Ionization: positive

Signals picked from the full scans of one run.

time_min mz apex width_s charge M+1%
17.43 545.482 2.8e1 9 - -
17.43 147.936 1.4e1 7 - -
17.43 439.394 7.1e0 6 - -
17.44 574.525 4.1e1 6 - -
17.44 605.580 3.6e1 5 - -
17.44 742.688 1.7e1 5 - -
17.45 593.589 4.5e1 6 - -
17.45 531.456 2.7e1 3 - -
17.45 482.461 2.3e1 5 - -
17.45 673.615 1.8e1 4 - -
17.45 250.186 1.5e1 6 - -
17.45 513.528 1.4e1 5 - -
17.45 107.969 9.1e0 7 - -
17.45 644.612 4.6e1 8 - -
17.45 614.569 3.7e1 4 - -
17.45 522.506 3.4e1 3 - -
17.45 714.669 3.2e1 7 - -
17.45 525.513 2.5e1 8 - -
17.45 492.443 1.8e1 4 - -
17.45 149.026 7.1e0 3 - -
17.46 551.523 3.8e1 4 - -
17.46 583.593 3.3e1 5 - -
17.46 623.638 3.3e1 3 - -
17.46 217.109 3.1e1 22 - -
17.46 497.486 1.4e1 4 - -
17.47 562.538 4.2e1 5 - -
17.47 584.608 3.3e1 5 - -
17.47 484.480 1.6e1 7 - -
17.47 111.018 1.5e1 9 - -
17.47 304.982 1.1e1 5 - -
17.47 554.441 8.7e0 5 - -
17.48 609.610 4.3e1 6 - -
17.48 658.611 4.2e1 2 - -
17.48 672.638 4.2e1 4 - -
17.48 563.522 3.4e1 4 - -
17.48 573.507 3.2e1 13 - -
17.48 496.490 3.0e1 8 - -
17.48 555.464 1.4e1 4 - -
17.48 755.721 1.3e1 4 - -
17.49 692.679 4.3e1 4 - -
17.49 553.557 3.8e1 4 - -
17.49 601.544 3.6e1 4 - -
17.49 526.541 3.2e1 6 - -
17.49 508.482 2.7e1 10 - -
17.49 495.473 1.9e1 6 - -
17.49 124.089 1.4e1 13 - -
17.50 495.464 2.2e1 13 - -
17.50 635.632 4.0e1 3 - -
17.50 534.506 3.8e1 13 - -
17.50 331.205 1.4e1 5 - -
17.50 147.930 6.1e0 6 - -
17.51 670.627 3.0e1 3 - -
17.51 557.475 2.6e1 7 - -
17.51 112.090 2.4e1 8 - -
17.51 391.293 2.1e1 5 - -
17.51 517.459 2.1e1 5 - -
17.52 658.628 4.2e1 3 - -
17.52 605.568 4.0e1 3 - -
17.52 607.586 3.7e1 6 - -
17.52 615.545 3.3e1 8 - -
17.52 512.513 2.4e1 6 - -
17.52 609.484 1.4e1 5 - -
17.52 515.432 1.3e1 5 - -
17.52 768.712 1.0e1 9 - -
17.52 173.084 1.0e1 7 - -
17.52 197.979 9.2e0 4 - -
17.53 593.570 4.6e1 4 - -
17.53 555.574 2.6e1 7 - -
17.53 708.704 2.3e1 4 - -
17.53 443.336 1.7e1 5 - -
17.53 760.745 1.4e1 3 - -
17.54 273.176 4.0e1 7 - -
17.54 577.540 3.8e1 11 - -
17.54 506.462 3.0e1 5 - -
17.54 642.599 3.0e1 6 - -
17.54 537.524 2.9e1 6 - -
17.55 591.561 4.4e1 19 - -
17.55 631.591 4.1e1 3 - -
17.55 510.504 3.6e1 5 - -
17.55 560.513 3.6e1 18 - -
17.55 551.530 3.5e1 5 - -
17.55 537.510 3.4e1 7 - -
17.55 505.456 1.8e1 5 - -
17.55 542.576 1.8e1 7 - -
17.56 656.614 3.4e1 8 - -
17.56 559.503 3.0e1 4 - -
17.56 407.348 1.0e1 3 - -
17.56 182.190 3.5e1 7 - -
17.56 663.672 3.3e1 6 - -
17.56 520.485 2.7e1 4 - -
17.57 548.523 4.4e1 9 - -
17.57 273.170 4.1e1 12 - -
17.57 532.466 2.8e1 5 - -
17.57 136.023 2.6e1 6 - -
17.57 507.455 2.5e1 9 - -
17.57 112.088 2.5e1 5 - -
17.57 498.511 2.3e1 6 - -
17.57 215.134 1.9e1 5 - -
17.57 544.490 1.8e1 5 - -
17.58 686.658 3.3e1 8 - -
17.58 586.538 2.9e1 6 - -
17.58 584.606 2.4e1 6 - -
17.58 492.456 1.8e1 12 - -
17.58 130.161 1.7e1 3 - -
17.59 673.637 2.6e1 5 - -
17.60 635.631 3.9e1 4 - -
17.60 647.635 3.3e1 5 - -
17.60 145.990 2.7e1 8 - -
17.60 625.549 2.6e1 4 - -
17.61 734.757 2.7e1 5 - -
17.61 170.099 1.2e1 5 - -
17.61 107.967 1.1e1 6 - -
17.61 688.665 4.4e1 6 - -
17.61 549.511 3.8e1 8 - -
17.61 575.538 3.5e1 4 - -
17.62 362.933 4.6e1 4 - -
17.62 617.570 4.0e1 7 - -
17.62 711.665 1.8e1 8 - -
17.62 478.445 8.1e0 4 - -
17.63 581.571 4.3e1 7 - -
17.63 628.576 4.1e1 6 - -
17.63 512.522 3.4e1 3 - -
17.63 566.887 3.3e1 7 - -
17.63 599.537 3.2e1 5 - -
17.63 657.604 2.8e1 5 - -
17.63 517.459 2.8e1 6 - -
17.63 597.634 2.0e1 5 - -
17.63 729.712 1.7e1 9 - -
17.63 762.718 1.6e1 5 - -
17.64 672.629 4.3e1 5 - -
17.64 679.686 3.6e1 5 - -
17.64 522.496 3.5e1 7 - -
17.64 716.688 3.5e1 5 - -
17.64 530.859 2.5e1 4 - -
17.64 742.740 1.7e1 5 - -
17.64 147.981 1.0e1 3 - -
17.65 469.925 2.8e1 6 - -
17.65 583.580 2.7e1 5 - -
17.65 527.540 2.1e1 7 - -
17.65 465.412 1.8e1 3 - -
17.66 642.592 4.0e1 11 - -
17.66 700.665 3.7e1 8 - -
17.66 273.173 2.8e1 5 - -
17.66 525.525 2.5e1 5 - -
17.66 494.463 1.9e1 5 - -
17.66 607.593 4.2e1 4 - -
17.66 600.548 4.1e1 9 - -
17.66 629.582 3.5e1 3 - -
17.66 520.479 3.3e1 7 - -
17.66 689.692 3.1e1 6 - -
17.66 129.989 2.9e1 17 - -
17.67 559.497 3.9e1 6 - -
17.67 718.710 3.3e1 6 - -
17.67 553.551 3.0e1 5 - -
17.67 728.725 2.1e1 6 - -
17.67 481.451 1.8e1 4 - -
17.67 515.414 1.8e1 5 - -
17.67 527.435 1.7e1 2 - -
17.67 157.088 1.0e1 7 - -
17.68 660.646 4.7e1 3 - -
17.68 538.527 4.6e1 4 - -
17.68 540.554 4.3e1 6 - -
17.68 617.582 4.2e1 11 - -
17.68 534.505 4.1e1 3 - -
17.68 575.527 3.9e1 7 - -
17.68 670.628 3.8e1 8 - -
17.68 571.494 3.4e1 5 - -
17.68 521.481 3.0e1 7 - -
17.68 493.459 1.9e1 12 - -
17.68 745.756 1.7e1 6 - -
17.68 479.435 1.5e1 8 - -
17.69 549.508 3.6e1 8 - -
17.69 586.529 3.4e1 10 - -
17.69 525.515 3.0e1 6 - -
17.69 519.462 2.8e1 9 - -
17.69 507.458 2.6e1 7 - -
17.69 544.468 2.0e1 5 - -
17.69 368.321 9.1e0 5 - -
17.70 563.530 4.3e1 8 - -
17.70 524.524 4.0e1 10 - -
17.70 631.589 3.8e1 3 - -
17.70 615.549 3.4e1 4 - -
17.70 569.578 3.2e1 2 - -
17.70 720.698 2.6e1 3 - -
17.70 497.476 2.1e1 4 - -
17.70 733.724 1.7e1 4 - -
17.70 496.495 1.7e1 3 - -
17.70 171.149 1.2e1 4 - -
17.70 197.976 9.1e0 7 - -
17.71 531.455 3.0e1 13 - -
17.71 570.586 2.4e1 3 - -
17.71 508.474 2.3e1 4 - -
17.71 484.486 1.4e1 6 - -
17.72 601.540 3.8e1 6 - -
17.72 147.980 1.0e1 4 - -
17.72 553.537 4.6e1 3 - -
17.72 607.592 4.6e1 6 - -
17.72 661.653 4.4e1 9 - -
17.72 619.589 4.2e1 3 - -
17.72 688.675 4.1e1 8 - -
17.72 644.611 3.8e1 7 - -
17.72 526.530 3.7e1 10 - -
17.72 532.484 3.1e1 10 - -
17.72 331.218 9.1e0 4 - -
17.73 583.595 3.2e1 4 - -
17.73 757.762 1.2e1 5 - -
17.74 676.676 4.5e1 5 - -
17.74 581.581 4.4e1 5 - -
17.74 595.588 4.2e1 9 - -
17.74 512.521 3.9e1 4 - -
17.74 567.572 3.8e1 8 - -
17.74 574.528 3.7e1 4 - -
17.74 629.574 3.1e1 6 - -
17.74 509.481 2.4e1 5 - -
17.75 565.547 4.7e1 2 - -
17.75 567.562 4.6e1 6 - -
17.75 572.508 3.5e1 7 - -
17.75 561.504 3.4e1 5 - -
17.75 645.610 3.0e1 3 - -
17.75 215.132 2.1e1 6 - -
17.75 514.530 1.7e1 4 - -
17.75 451.399 1.6e1 4 - -
17.76 547.499 4.1e1 6 - -
17.76 702.689 3.7e1 3 - -
17.76 523.502 3.2e1 3 - -
17.76 586.520 3.0e1 5 - -
17.76 517.449 2.6e1 5 - -
17.76 627.555 2.5e1 3 - -
17.76 555.458 1.7e1 8 - -
17.76 463.402 1.3e1 4 - -
17.77 630.600 4.4e1 3 - -
17.77 551.528 4.3e1 6 - -
17.77 548.507 4.2e1 7 - -
17.77 507.464 2.1e1 5 - -
17.77 466.424 1.3e1 6 - -
17.77 762.781 8.2e0 5 - -
17.77 560.515 3.8e1 5 - -
17.77 535.496 3.5e1 4 - -
17.77 391.298 2.2e1 4 - -
17.77 171.155 1.7e1 4 - -
17.79 533.480 3.8e1 9 - -
17.80 706.699 3.0e1 2 - -
17.81 484.832 4.2e1 3 - -
17.83 124.960 2.6e1 5 - -
17.83 391.798 4.5e1 5 - -
17.83 158.007 3.5e1 8 - -
17.83 622.651 2.1e1 2 - -
17.84 159.971 4.6e1 3 - -
17.84 370.839 4.3e1 6 - -
17.84 126.971 3.7e1 4 - -
17.84 195.996 1.6e1 4 - -
17.85 130.011 1.5e1 4 - -
17.86 114.970 4.4e1 4 - -
17.86 108.967 1.9e1 3 - -
17.86 166.986 1.5e1 5 - -
17.87 421.787 3.5e1 4 - -
17.88 286.890 3.0e1 6 - -
17.88 137.963 2.2e1 3 - -
17.88 459.711 1.2e1 3 - -
17.88 102.093 1.0e1 9 - -
17.88 396.744 3.4e1 3 1 42
17.88 144.983 2.9e1 3 - -
17.88 211.898 1.3e1 4 - -
17.89 174.959 4.3e1 4 - -
17.89 293.864 4.1e1 4 - -
17.90 126.965 2.8e1 5 - -
17.90 214.892 1.7e1 4 - -
17.91 129.958 1.9e1 5 - -
17.91 477.725 1.2e1 3 - -
17.93 156.973 4.5e1 5 - -
17.94 140.998 1.9e1 8 - -
17.94 148.472 1.5e1 6 - -
17.94 102.511 1.0e1 7 - -
17.94 122.965 8.1e0 4 - -
17.94 112.959 4.5e1 11 - -
17.94 144.987 2.4e1 7 - -
17.95 512.829 3.4e1 7 - -
17.95 263.869 3.3e1 6 - -
17.95 102.506 8.1e0 6 - -
17.95 378.794 8.1e0 4 - -
17.96 299.906 3.6e1 6 - -
17.96 146.977 2.3e1 11 - -
17.96 412.772 1.2e1 5 - -
17.96 441.765 8.1e0 5 - -
17.97 102.017 1.1e1 13 - -
17.97 435.718 7.1e0 4 - -
17.98 110.522 3.5e1 11 - -
17.98 131.973 2.4e1 10 - -
17.98 117.968 1.0e1 6 - -
17.98 380.794 9.2e0 8 - -
17.99 137.990 2.2e1 6 - -
17.99 149.956 3.8e1 4 - -
17.99 318.795 2.6e1 4 - -
17.99 163.991 1.4e1 5 - -
17.99 103.956 1.0e1 6 - -
18.00 184.979 3.0e1 6 - -
18.00 109.021 2.3e1 7 - -
18.00 334.796 1.5e1 4 - -
18.00 102.087 1.2e1 5 - -
18.01 259.892 4.5e1 12 - -
18.01 451.784 2.2e1 4 - -
18.01 136.465 2.1e1 15 - -
18.01 176.977 1.6e1 4 - -
18.01 598.659 1.5e1 3 - -
18.01 185.922 1.3e1 7 - -
18.01 181.001 1.2e1 3 - -
18.02 304.896 3.8e1 3 - -
18.02 291.878 1.4e1 3 - -
18.02 122.972 8.1e0 5 - -
18.03 185.988 3.9e1 17 - -
18.03 480.723 3.4e1 5 - -
18.03 218.871 1.5e1 4 - -
18.03 365.799 1.2e1 5 - -
18.03 313.854 7.3e0 5 - -
18.03 165.453 6.1e0 5 - -
18.03 450.746 6.1e0 5 - -
18.04 184.984 2.3e1 4 - -
18.04 425.805 9.9e0 4 - -
18.04 435.736 8.1e0 4 - -
18.05 454.792 1.2e1 6 - -
18.05 143.963 3.6e1 4 - -
18.05 115.968 3.3e1 13 - -
18.05 145.933 2.4e1 5 - -
18.05 248.869 1.4e1 4 - -
18.06 406.790 1.8e1 4 - -
18.06 134.480 6.1e0 12 - -
18.07 238.371 1.3e1 4 - -
18.07 111.523 9.1e0 5 - -
18.07 186.423 8.1e0 4 - -
18.08 276.901 3.5e1 12 - -
18.09 509.722 2.5e1 10 - -
18.09 305.903 2.3e1 14 - -
18.09 117.963 1.6e1 5 - -
18.09 412.762 8.8e0 5 - -
18.10 201.008 4.3e1 5 - -
18.10 117.937 2.2e1 6 - -
18.10 512.825 1.8e1 3 - -
18.10 409.796 1.4e1 4 - -
18.10 330.798 7.9e0 7 - -
18.10 100.511 2.3e1 13 - -
18.11 288.900 1.6e1 7 - -
18.11 595.661 1.2e1 2 - -
18.12 288.894 1.6e1 9 - -
18.13 217.873 1.8e1 4 - -
18.14 285.906 1.6e1 4 - -
18.15 186.958 4.7e1 9 - -
18.15 115.971 4.4e1 2 - -
18.15 509.730 2.1e1 7 - -
18.16 145.958 2.4e1 4 - -
18.16 102.014 8.4e0 8 - -
18.16 137.965 8.1e0 3 - -
18.16 109.020 7.1e0 4 - -
18.16 318.802 2.6e1 8 - -
18.16 102.951 6.1e0 3 - -
18.17 193.919 1.1e1 4 - -
18.17 108.964 6.2e0 7 - -
18.17 119.535 6.1e0 3 - -
18.18 248.871 2.4e1 6 - -
18.18 171.997 1.6e1 5 - -
18.18 435.723 8.1e0 6 - -
18.19 102.088 9.1e0 7 - -
18.19 160.973 8.1e0 4 - -
18.21 244.871 2.4e1 7 - -
18.21 169.980 8.1e0 4 - -
18.21 146.982 6.1e0 3 - -
18.22 137.991 7.1e0 3 - -
18.23 143.963 4.2e1 12 - -
18.23 277.910 1.0e1 6 - -
18.24 305.907 1.8e1 4 - -
18.24 260.880 1.8e1 3 - -
18.24 140.962 1.7e1 6 - -
18.25 118.942 1.3e1 4 - -
18.25 156.017 1.1e1 2 - -
18.25 409.794 6.1e0 5 - -
18.27 117.940 1.9e1 7 - -
18.27 306.904 1.0e1 8 - -
18.27 244.879 1.7e1 4 - -
18.30 363.792 3.7e1 5 - -
18.30 263.869 3.5e1 10 - -
18.30 285.898 6.9e0 6 - -
18.31 185.988 2.6e1 7 - -
18.31 140.955 1.2e1 5 - -
18.31 112.958 1.1e1 3 - -
18.31 480.734 1.1e1 5 - -
18.31 107.072 8.4e0 4 - -
18.31 202.011 7.1e0 4 - -
18.32 453.787 1.3e1 4 - -
18.32 145.937 2.9e1 6 - -
18.32 163.942 1.0e1 4 - -
18.33 299.893 6.1e0 3 - -
18.34 131.930 8.1e0 6 - -
18.34 156.962 8.1e0 6 - -
18.35 256.897 7.1e0 5 - -
18.36 128.957 4.6e1 5 - -
18.36 176.969 6.1e0 4 - -
18.37 143.966 3.7e1 6 - -
18.37 137.968 7.1e0 3 - -
18.37 103.959 6.1e0 5 - -
18.38 112.021 9.7e0 5 - -
18.38 146.944 1.4e1 5 - -
